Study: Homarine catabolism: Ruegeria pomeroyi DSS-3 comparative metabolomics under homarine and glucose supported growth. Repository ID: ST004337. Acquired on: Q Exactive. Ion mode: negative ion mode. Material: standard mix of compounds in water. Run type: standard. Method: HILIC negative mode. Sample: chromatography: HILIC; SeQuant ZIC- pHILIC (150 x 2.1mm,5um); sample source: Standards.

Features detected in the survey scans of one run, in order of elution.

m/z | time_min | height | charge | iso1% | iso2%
112.998 | 0.09 | 4.3e5 | - | - | -
96.056 | 0.09 | 3.1e5 | - | - | -
99.055 | 0.09 | 2.9e5 | - | - | -
115.039 | 0.09 | 2.3e5 | - | - | -
89.023 | 0.09 | 1.7e5 | - | - | -
113.023 | 0.09 | 1.4e5 | - | - | -
129.055 | 0.09 | 1.3e5 | - | - | -
71.024 | 0.09 | 1.0e5 | - | - | -
127.039 | 0.09 | 9.7e4 | - | - | -
152.034 | 0.09 | 7.8e4 | - | - | -
158.892 | 0.13 | 3.9e5 | - | - | -
164.895 | 0.13 | 3.6e5 | - | - | -
299.259 | 0.13 | 2.5e5 | - | - | -
63.991 | 0.13 | 2.0e5 | - | - | -
297.243 | 0.13 | 1.9e5 | - | - | -
135.894 | 0.13 | 1.7e5 | - | - | -
82.953 | 0.13 | 1.6e5 | - | - | -
61.017 | 0.14 | 2.2e5 | - | - | -
78.966 | 0.14 | 5.1e4 | - | - | -
87.044 | 0.16 | 2.0e5 | - | - | -
61.018 | 0.16 | 1.6e5 | - | - | -
123.874 | 0.16 | 4.0e4 | - | - | -
101.060 | 0.21 | 1.4e5 | - | - | -
119.060 | 0.23 | 9.9e4 | - | - | -
185.082 | 0.23 | 9.1e4 | - | - | -
187.062 | 0.23 | 8.1e4 | - | - | -
135.030 | 0.23 | 7.8e4 | - | - | -
160.051 | 0.23 | 7.4e4 | - | - | -
164.046 | 0.23 | 5.9e4 | - | - | -
142.040 | 0.23 | 5.2e4 | - | - | -
122.071 | 0.23 | 4.5e4 | - | - | -
150.030 | 0.23 | 4.3e4 | - | - | -
96.969 | 0.24 | 3.5e4 | - | - | -
273.883 | 0.26 | 4.7e4 | - | - | -
148.112 | 0.26 | 4.0e4 | - | - | -
258.921 | 0.26 | 3.7e4 | - | - | -
111.936 | 0.28 | 4.4e4 | - | - | -
242.873 | 0.30 | 6.6e4 | - | - | -
61.027 | 0.30 | 3.8e4 | - | - | -
151.062 | 0.31 | 5.2e4 | - | - | -
